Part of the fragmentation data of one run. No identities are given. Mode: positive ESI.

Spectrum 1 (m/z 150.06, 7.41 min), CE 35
<masses>56.05 102.18 104.02 105.13 133.06 134.18</masses>
<heights>103 128 3457 194 10000 569</heights>

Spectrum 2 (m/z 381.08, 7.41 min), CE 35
<masses>201.17 219.13 311.96 312.99 314.08</masses>
<heights>121 139 10000 887 988</heights>

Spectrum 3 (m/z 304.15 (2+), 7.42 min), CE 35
<masses>90.06 157.19 175.15 176.24 215.20 286.17 287.26</masses>
<heights>173 384 10000 679 708 806 169</heights>

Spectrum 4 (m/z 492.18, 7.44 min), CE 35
<masses>148.19 150.07 312.11 321.20</masses>
<heights>188 10000 111 123</heights>

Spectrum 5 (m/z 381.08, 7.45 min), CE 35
<masses>201.14 219.16 311.95 313.04 314.15</masses>
<heights>212 101 10000 1343 1109</heights>

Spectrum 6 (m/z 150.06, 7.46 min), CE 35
<masses>56.12 102.15 104.02 105.05 133.06 134.05</masses>
<heights>101 117 3542 211 10000 585</heights>

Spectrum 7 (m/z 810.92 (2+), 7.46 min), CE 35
<masses>665.79 666.41 667.12 679.84 680.45 681.09 722.45 723.25 736.64 737.58 788.02 793.36 1065.57 1066.58 1164.58 1165.62 1221.56 1222.64</masses>
<heights>541 724 511 3367 2568 1028 1211 660 10000 1741 1600 579 846 599 1921 1317 993 389</heights>

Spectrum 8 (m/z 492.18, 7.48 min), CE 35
<masses>148.05 150.04 312.13 321.21</masses>
<heights>225 10000 109 255</heights>

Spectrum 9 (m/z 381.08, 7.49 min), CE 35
<masses>201.04 219.13 310.05 311.18 311.99 313.01 314.01 363.03</masses>
<heights>110 149 276 1195 10000 1277 1049 108</heights>

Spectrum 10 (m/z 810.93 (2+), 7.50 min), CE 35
<masses>665.89 666.65 679.81 680.59 722.50 723.19 727.82 736.36 737.15 787.87 788.54 793.36 1065.51 1066.47 1164.63 1165.64 1221.59 1222.64</masses>
<heights>2308 1953 6626 6841 1782 1379 1217 8462 10000 1293 1372 889 1254 922 3730 1534 1790 897</heights>

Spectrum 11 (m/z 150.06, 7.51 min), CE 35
<masses>104.02 105.13 133.01 134.15</masses>
<heights>3464 164 10000 575</heights>

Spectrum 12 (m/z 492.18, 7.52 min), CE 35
<masses>148.14 149.18 150.09 311.52 321.38</masses>
<heights>425 206 10000 144 334</heights>

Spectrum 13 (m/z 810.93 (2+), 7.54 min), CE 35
<masses>666.10 667.03 671.47 680.09 681.02 722.76 736.67 737.62 787.82 788.60 793.21 794.08 994.58 1065.57 1164.64 1165.53 1221.66 1222.57</masses>
<heights>1667 414 362 5483 1187 1697 10000 1791 529 1251 844 368 602 1191 2135 1168 923 684</heights>

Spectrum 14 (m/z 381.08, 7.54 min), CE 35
<masses>200.94 310.43 311.37 312.04 313.08 314.09</masses>
<heights>116 206 837 10000 1555 1103</heights>

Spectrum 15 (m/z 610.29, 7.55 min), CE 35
<masses>195.18 236.19 365.35 366.33 368.13 369.36 395.32 397.25 398.40 399.34 436.26 448.25 449.23 450.41 577.32 578.35 591.41 592.24</masses>
<heights>1860 674 1138 390 1218 279 394 10000 2742 392 1206 9307 2415 377 2015 1025 320 399</heights>

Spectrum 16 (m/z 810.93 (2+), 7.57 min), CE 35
<masses>665.79 666.56 680.08 681.06 722.66 736.62 737.65 788.22 789.04 793.12 994.57 1065.53 1066.56 1164.54 1165.62 1166.64 1221.70 1222.70</masses>
<heights>882 833 6699 1145 2377 10000 2203 1815 441 651 679 803 563 1902 1394 613 887 899</heights>

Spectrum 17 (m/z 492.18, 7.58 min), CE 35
<masses>148.15 150.05 151.04 312.08 321.21</masses>
<heights>587 10000 236 119 420</heights>

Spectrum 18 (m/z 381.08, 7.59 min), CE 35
<masses>201.16 311.94 312.98 314.11</masses>
<heights>139 10000 1073 948</heights>

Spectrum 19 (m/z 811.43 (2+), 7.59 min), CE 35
<masses>308.24 666.07 680.07 681.05 722.37 723.12 736.66 737.56 787.94 788.63 793.10 793.99 994.59 1065.49 1164.59 1165.57 1221.54 1222.55</masses>
<heights>477 1420 5547 1124 947 1302 10000 2162 1182 1046 698 756 472 748 2065 1231 772 662</heights>

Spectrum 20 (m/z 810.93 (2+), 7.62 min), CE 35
<masses>666.13 679.81 680.49 722.37 723.05 728.12 736.34 737.15 738.08 788.16 789.14 994.54 1065.52 1066.52 1164.62 1165.63 1221.51 1222.58</masses>
<heights>2664 4858 5459 1226 1815 746 10000 9204 1002 2500 751 765 1064 875 2847 1714 1247 861</heights>

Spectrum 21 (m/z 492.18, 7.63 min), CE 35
<masses>148.01 149.22 150.17 151.11 312.25 321.12 322.35 343.10</masses>
<heights>801 511 10000 382 378 272 104 183</heights>

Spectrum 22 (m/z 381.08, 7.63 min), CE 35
<masses>201.11 219.14 312.01 313.07 314.04</masses>
<heights>164 142 10000 1371 1176</heights>

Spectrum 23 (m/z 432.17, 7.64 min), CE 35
<masses>127.12 144.98 150.69 162.73 251.99 258.94 270.05 276.58 288.47 289.16 306.36 324.92 326.15 343.00 396.29 397.08 413.63 415.28</masses>
<heights>948 1837 377 500 5015 1604 10000 488 1304 2781 425 4663 740 846 797 419 820 798</heights>

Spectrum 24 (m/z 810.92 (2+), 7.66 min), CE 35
<masses>666.09 680.06 681.03 722.59 723.67 727.73 736.66 737.60 787.90 788.59 793.62 994.47 1065.59 1066.51 1164.61 1165.59 1221.58 1222.70</masses>
<heights>1797 6260 1178 1536 459 534 10000 2054 1324 686 625 458 993 540 1766 1508 720 652</heights>

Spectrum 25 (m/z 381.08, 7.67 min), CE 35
<masses>219.13 311.94 313.01 313.99</masses>
<heights>107 10000 1293 1117</heights>

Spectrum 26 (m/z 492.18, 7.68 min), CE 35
<masses>148.11 149.25 150.10 151.12 163.07 289.05 312.21 321.15 384.72 387.05 395.13 479.97</masses>
<heights>922 321 10000 253 169 103 276 189 229 188 102 131</heights>

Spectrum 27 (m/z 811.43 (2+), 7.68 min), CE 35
<masses>665.85 666.68 679.84 680.51 722.47 723.09 727.74 736.36 737.15 738.17 788.13 793.67 1065.53 1066.57 1164.56 1165.57 1221.56 1222.62</masses>
<heights>1362 1239 5732 4048 1187 1329 873 10000 8945 795 3281 794 1179 829 2710 1542 1553 777</heights>

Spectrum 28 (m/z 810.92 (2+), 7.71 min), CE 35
<masses>666.08 680.11 681.04 722.62 723.55 727.80 736.69 737.56 787.91 788.65 793.16 994.54 1065.52 1066.56 1164.58 1165.63 1166.72 1221.65</masses>
<heights>1456 4766 1180 1433 425 412 10000 1659 870 1310 903 513 798 478 1803 940 507 831</heights>

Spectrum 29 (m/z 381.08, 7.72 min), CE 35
<masses>219.11 311.96 313.05 314.15</masses>
<heights>133 10000 1113 886</heights>

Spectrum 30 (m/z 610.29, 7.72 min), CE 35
<masses>195.15 236.22 365.16 366.24 368.23 395.36 396.56 397.32 398.26 399.39 434.26 436.27 448.25 449.33 450.38 577.38 578.32 592.41</masses>
<heights>1959 782 1451 468 1229 398 1100 9946 2391 460 354 1246 10000 2537 344 2429 1008 354</heights>

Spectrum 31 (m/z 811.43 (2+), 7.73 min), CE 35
<masses>665.98 666.69 680.12 681.04 722.62 723.51 727.67 736.43 737.07 738.08 788.17 793.23 994.61 1065.55 1164.59 1165.64 1221.64 1222.65</masses>
<heights>1562 941 10000 1801 2402 773 857 8916 9897 839 2583 1097 708 1104 2554 2355 1158 940</heights>

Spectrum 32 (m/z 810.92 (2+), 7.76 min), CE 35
<masses>666.07 680.10 681.10 722.38 723.08 728.08 736.63 737.55 788.21 793.33 994.48 1065.54 1066.56 1164.61 1165.57 1166.52 1221.64 1222.53</masses>
<heights>1477 6060 1423 662 1031 531 10000 2411 1892 798 570 859 577 2261 1256 527 878 644</heights>

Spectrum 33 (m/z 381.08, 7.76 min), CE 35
<masses>310.08 311.89 313.02 314.09 336.21</masses>
<heights>131 10000 1166 1005 104</heights>

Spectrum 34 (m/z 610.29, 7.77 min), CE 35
<masses>195.14 236.21 365.16 366.22 368.31 395.33 396.59 397.31 398.30 399.36 413.19 436.25 448.25 449.23 450.33 577.30 578.44 593.31</masses>
<heights>1754 654 1533 447 950 487 1094 10000 2314 339 307 1300 9292 2434 466 2725 1081 448</heights>

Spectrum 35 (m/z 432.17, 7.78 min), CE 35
<masses>127.14 145.07 162.95 164.13 247.17 252.15 253.22 258.66 270.05 270.99 277.34 288.88 306.52 307.19 324.91 325.75 342.88 414.27</masses>
<heights>1957 590 1145 420 502 2588 691 1649 10000 449 337 2739 1273 635 7900 452 453 1176</heights>

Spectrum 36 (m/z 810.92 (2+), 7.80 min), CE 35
<masses>665.84 666.60 679.84 680.53 722.41 723.10 736.31 737.08 738.06 788.19 789.06 793.55 994.49 1065.63 1164.55 1165.60 1221.60 1222.61</masses>
<heights>1648 1599 4973 6025 1260 1842 10000 8979 1162 2084 911 1793 734 1268 3115 1985 1204 857</heights>

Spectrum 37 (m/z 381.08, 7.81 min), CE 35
<masses>219.07 309.96 311.31 312.04 313.02 314.06</masses>
<heights>121 164 1320 10000 1360 1018</heights>

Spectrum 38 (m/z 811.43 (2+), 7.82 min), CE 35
<masses>666.14 680.08 681.02 722.71 727.86 736.65 737.51 788.14 793.33 794.18 994.42 1065.53 1066.60 1164.55 1165.69 1166.65 1221.63 1222.60</masses>
<heights>2008 5889 1272 1559 716 10000 2861 1531 1141 424 658 1145 518 1934 1257 515 935 663</heights>

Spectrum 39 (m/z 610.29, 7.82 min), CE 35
<masses>174.16 195.16 236.22 365.30 366.31 368.26 369.33 395.37 397.27 398.36 434.31 436.15 448.24 449.26 450.27 577.31 578.38 592.37</masses>
<heights>363 1770 762 1274 459 1219 359 371 10000 2307 362 1420 8838 2585 427 2343 663 347</heights>

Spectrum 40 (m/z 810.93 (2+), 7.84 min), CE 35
<masses>665.86 666.54 679.76 680.51 681.47 722.63 727.89 736.36 737.10 788.12 793.65 994.59 1065.57 1164.57 1165.62 1166.66 1221.60 1222.62</masses>
<heights>1897 1401 4502 5630 914 2216 969 10000 9771 2656 1060 794 1295 3347 1727 813 1527 756</heights>

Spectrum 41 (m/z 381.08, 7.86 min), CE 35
<masses>310.23 311.30 311.96 313.01 314.11 336.05</masses>
<heights>181 1317 10000 1364 931 101</heights>

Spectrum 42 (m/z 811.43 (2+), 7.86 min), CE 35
<masses>665.88 666.58 680.12 681.14 722.34 723.06 736.44 737.05 738.06 788.11 793.08 793.70 1065.46 1164.59 1165.62 1166.68 1221.63 1222.62</masses>
<heights>1194 1396 8486 2014 1144 1545 9336 10000 977 2263 1139 1177 1262 2412 1550 723 1174 855</heights>

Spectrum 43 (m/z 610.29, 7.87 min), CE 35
<masses>195.24 236.21 365.32 366.38 368.15 395.26 396.39 397.34 398.36 399.34 435.54 436.25 437.23 448.32 449.28 450.23 577.33 578.33</masses>
<heights>1538 926 1182 514 1254 572 625 9844 2416 507 334 1278 354 10000 2737 471 2681 958</heights>

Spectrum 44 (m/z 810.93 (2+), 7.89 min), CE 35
<masses>666.10 667.12 680.09 680.98 722.59 727.74 736.06 736.66 737.59 788.20 789.11 793.42 994.48 1065.50 1066.44 1164.66 1165.70 1221.57</masses>
<heights>2174 511 6011 1389 1520 778 634 10000 1759 1503 486 859 500 746 508 1949 1083 798</heights>

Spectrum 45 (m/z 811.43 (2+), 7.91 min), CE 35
<masses>665.83 666.52 679.86 680.60 722.41 723.17 727.71 736.36 737.09 737.97 788.13 793.35 794.25 1065.60 1164.60 1165.61 1221.63 1222.60</masses>
<heights>1283 1667 5249 4854 1505 1389 872 8647 10000 808 2219 1610 879 1250 3054 2015 1569 873</heights>

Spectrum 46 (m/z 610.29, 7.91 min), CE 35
<masses>174.16 195.17 236.29 365.38 366.36 368.39 396.72 397.34 398.29 399.35 436.17 437.28 448.24 449.27 450.30 577.33 578.38 592.46</masses>
<heights>302 1497 697 1025 449 1066 1285 9482 2646 388 1234 288 10000 2052 328 2303 816 304</heights>

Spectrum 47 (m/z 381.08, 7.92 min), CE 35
<masses>219.15 309.99 311.92 313.06 314.13</masses>
<heights>102 153 10000 1324 1004</heights>

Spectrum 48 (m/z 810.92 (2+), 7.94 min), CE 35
<masses>666.10 667.07 680.08 681.03 722.61 723.43 727.67 736.63 737.57 788.15 789.05 793.42 994.49 1065.41 1066.53 1164.61 1165.68 1221.73</masses>
<heights>1355 466 5566 860 1095 377 592 10000 2175 1793 718 646 540 550 604 2068 1460 892</heights>

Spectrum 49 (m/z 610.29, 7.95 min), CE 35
<masses>195.21 236.21 365.12 366.18 368.34 396.61 397.30 398.26 399.37 434.19 436.31 437.38 448.27 449.27 450.28 577.32 578.40 592.41</masses>
<heights>1616 844 1172 554 1026 857 9199 2408 471 335 1396 332 10000 2477 443 2344 1053 412</heights>

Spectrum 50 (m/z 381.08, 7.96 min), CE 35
<masses>201.13 312.01 313.03 314.03 335.95</masses>
<heights>125 10000 1220 972 107</heights>

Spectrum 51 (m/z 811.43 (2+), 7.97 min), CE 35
<masses>666.05 680.08 681.06 722.42 723.17 727.80 736.64 737.61 788.19 793.21 794.37 994.48 1065.58 1066.60 1164.63 1165.61 1221.57 1222.67</masses>
<heights>1470 4905 1456 1025 601 468 10000 2000 1586 745 284 458 802 405 1552 914 579 633</heights>

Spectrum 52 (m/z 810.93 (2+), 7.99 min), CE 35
<masses>665.99 666.59 679.88 680.54 681.42 722.54 727.63 736.39 737.07 787.88 788.58 793.73 1065.53 1066.69 1164.60 1165.60 1221.70 1222.63</masses>
<heights>2371 991 4822 5576 973 2443 764 8604 10000 1943 1891 1512 1394 876 2766 1816 1581 790</heights>

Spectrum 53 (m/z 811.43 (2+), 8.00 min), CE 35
<masses>666.04 680.11 681.06 722.63 723.61 727.72 736.65 737.59 788.14 793.33 794.17 994.46 1065.59 1164.57 1165.60 1166.54 1221.63 1222.50</masses>
<heights>1238 5830 1058 1439 413 622 10000 2078 2002 781 413 395 991 1259 1096 483 670 417</heights>

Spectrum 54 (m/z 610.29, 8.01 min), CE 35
<masses>195.23 236.31 365.24 366.28 368.15 369.25 395.22 396.57 397.30 398.33 434.13 436.24 448.27 449.30 450.22 577.30 578.38 579.44</masses>
<heights>1245 636 1233 381 1086 316 312 838 10000 1974 292 1196 9019 1998 454 2405 873 289</heights>

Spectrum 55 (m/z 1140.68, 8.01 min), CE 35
<masses>783.40 853.55 879.43 914.46 1010.56 1011.73 1053.75 1054.66 1081.61 1082.67 1083.64 1084.52 1111.66 1112.71 1121.68 1122.66 1123.61 1124.76</masses>
<heights>165 135 176 144 492 278 430 211 10000 6055 2123 683 172 181 3755 2346 712 249</heights>

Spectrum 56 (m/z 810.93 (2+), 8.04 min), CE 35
<masses>666.10 667.06 680.13 681.18 722.60 727.63 736.43 737.06 738.12 788.21 789.05 792.88 793.64 1065.51 1164.56 1165.56 1221.59 1222.65</masses>
<heights>2976 693 9917 1107 2383 1039 8975 10000 901 2913 873 994 934 1392 2874 1885 1472 1389</heights>

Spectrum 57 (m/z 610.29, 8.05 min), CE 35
<masses>195.19 236.23 365.31 366.23 368.23 395.25 396.27 397.32 398.32 399.31 434.24 436.27 448.23 449.26 450.32 577.31 578.33 592.35</masses>
<heights>1594 751 1321 380 919 364 597 10000 2461 502 341 1274 9736 2563 530 2197 933 343</heights>

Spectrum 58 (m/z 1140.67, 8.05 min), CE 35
<masses>879.62 914.51 967.44 983.84 1010.65 1011.68 1053.58 1054.37 1055.00 1081.61 1082.65 1083.68 1084.66 1111.65 1112.79 1121.71 1122.65 1123.67</masses>
<heights>130 331 126 132 581 146 392 133 194 10000 5801 2134 492 306 271 3054 2031 1028</heights>

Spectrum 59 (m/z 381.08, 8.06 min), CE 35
<masses>201.06 310.05 312.00 313.04 314.00</masses>
<heights>119 111 10000 1527 1128</heights>

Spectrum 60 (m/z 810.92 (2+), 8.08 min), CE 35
<masses>666.13 667.14 679.84 680.57 722.33 723.02 727.72 736.35 736.99 737.64 788.18 793.12 994.59 1065.52 1164.61 1165.65 1221.59 1222.64</masses>
<heights>2876 790 5371 5845 1808 1476 775 10000 8926 3147 2974 1268 893 1555 3215 1984 1559 983</heights>

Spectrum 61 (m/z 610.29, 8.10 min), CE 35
<masses>174.21 195.19 236.24 365.34 366.34 368.18 395.33 396.19 397.26 398.38 399.33 434.34 436.17 448.25 449.26 450.16 577.27 578.35</masses>
<heights>369 1562 891 1394 424 1171 430 601 9863 2451 374 427 1649 10000 2708 431 2715 777</heights>

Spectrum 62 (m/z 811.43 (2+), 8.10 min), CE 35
<masses>666.13 667.08 679.77 680.53 722.66 727.62 736.42 737.12 738.05 787.95 788.66 793.17 794.08 994.62 1065.59 1164.59 1165.58 1221.68</masses>
<heights>2252 818 4927 5557 3013 877 10000 8740 1249 1373 1985 1395 963 976 1088 2947 2056 1085</heights>

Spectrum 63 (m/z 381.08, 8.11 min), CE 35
<masses>310.07 311.25 312.00 313.04 314.04 336.12</masses>
<heights>162 1033 10000 1265 867 122</heights>

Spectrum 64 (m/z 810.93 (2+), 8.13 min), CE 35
<masses>665.87 666.55 679.85 680.58 722.71 727.86 736.36 737.11 737.96 788.19 793.76 1065.53 1066.57 1164.64 1165.57 1166.65 1221.57 1222.61</masses>
<heights>1415 2140 6343 6392 2683 1015 10000 9980 1057 3220 1176 1597 903 3540 1948 735 1708 924</heights>

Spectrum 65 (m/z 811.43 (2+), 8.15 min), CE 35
<masses>665.94 666.78 679.84 680.62 722.70 727.76 736.36 737.08 738.07 788.16 789.09 793.47 994.59 1065.49 1164.57 1165.55 1221.62 1222.81</masses>
<heights>2096 882 6372 5879 3176 693 10000 9409 1259 2952 904 1362 878 1234 2729 1641 1484 791</heights>

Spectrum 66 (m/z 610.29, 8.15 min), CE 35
<masses>195.11 236.24 348.23 365.23 366.31 368.18 395.38 396.49 397.33 398.33 399.28 436.25 448.28 449.28 450.36 577.36 578.34 592.34</masses>
<heights>1613 902 320 1262 423 947 346 770 9551 2559 334 1537 10000 2186 420 2203 813 431</heights>

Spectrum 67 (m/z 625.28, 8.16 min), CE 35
<masses>195.24 276.12 321.23 322.22 363.18 381.33 395.40 396.40 411.23 413.33 414.35 448.39 450.37 593.22 594.33 607.33 608.36 609.28</masses>
<heights>423 218 252 241 390 820 1392 497 699 5581 1046 261 190 1323 421 10000 3269 540</heights>

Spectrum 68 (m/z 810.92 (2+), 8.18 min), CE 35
<masses>666.01 680.05 681.13 722.68 727.80 736.66 737.57 788.25 789.22 793.12 793.74 994.56 1065.51 1066.68 1164.59 1165.63 1221.66 1222.68</masses>
<heights>1742 5103 975 886 408 10000 1647 1465 358 334 641 352 811 345 1881 1279 845 651</heights>

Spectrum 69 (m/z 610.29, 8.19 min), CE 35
<masses>195.11 236.20 365.23 366.19 368.34 380.18 395.36 396.33 397.28 398.25 399.39 436.20 448.26 449.31 450.37 577.34 578.38 592.29</masses>
<heights>1827 760 1661 597 1301 301 429 613 10000 2776 318 1224 9692 2517 577 2322 759 298</heights>

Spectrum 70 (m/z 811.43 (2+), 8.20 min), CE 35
<masses>665.86 666.47 680.08 681.09 722.38 723.16 728.05 736.48 737.13 738.10 788.12 789.21 793.26 1065.51 1164.59 1165.56 1221.63 1222.55</masses>
<heights>1372 1299 9917 1335 1168 1331 879 10000 8452 1138 1820 926 993 1104 2571 1840 1304 885</heights>

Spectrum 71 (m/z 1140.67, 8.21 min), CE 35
<masses>914.64 927.51 1010.62 1011.64 1012.71 1037.77 1053.69 1054.74 1081.63 1082.65 1083.57 1084.63 1111.86 1112.67 1121.67 1122.60 1123.73 1124.68</masses>
<heights>147 140 493 359 209 128 260 316 10000 5391 1484 505 175 135 3716 2632 869 185</heights>

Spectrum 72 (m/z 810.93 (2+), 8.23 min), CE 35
<masses>665.83 666.60 680.04 681.10 722.69 727.63 736.63 737.59 788.18 789.16 793.22 1065.52 1066.52 1164.64 1165.68 1166.69 1221.64 1222.63</masses>
<heights>1076 932 5562 1322 1591 409 10000 1847 1626 421 814 978 518 1581 1355 541 809 699</heights>

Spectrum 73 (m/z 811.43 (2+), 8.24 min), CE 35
<masses>308.26 666.11 680.08 681.04 722.68 736.63 737.54 788.07 789.06 793.25 794.18 994.59 1065.61 1066.61 1164.56 1165.59 1221.61 1222.67</masses>
<heights>415 1580 6064 1438 1245 10000 2551 1831 499 616 596 418 630 630 1830 1354 815 602</heights>

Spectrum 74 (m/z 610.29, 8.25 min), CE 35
<masses>195.13 224.12 236.24 365.21 366.31 368.28 395.31 397.22 398.27 399.38 436.19 437.34 448.25 449.21 450.35 577.32 578.31 592.39</masses>
<heights>1512 326 900 1161 488 1221 361 10000 2610 473 1232 290 9272 1803 311 2620 797 305</heights>

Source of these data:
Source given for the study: Glycine max
MS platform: LTQ-FT (Thermo Fisher Scientific)
Sample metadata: organism: Glycine max; cultivar: Tanbakuro; tissue: green seed
Dataset: Comparison of seed metabolites among soybean varieties
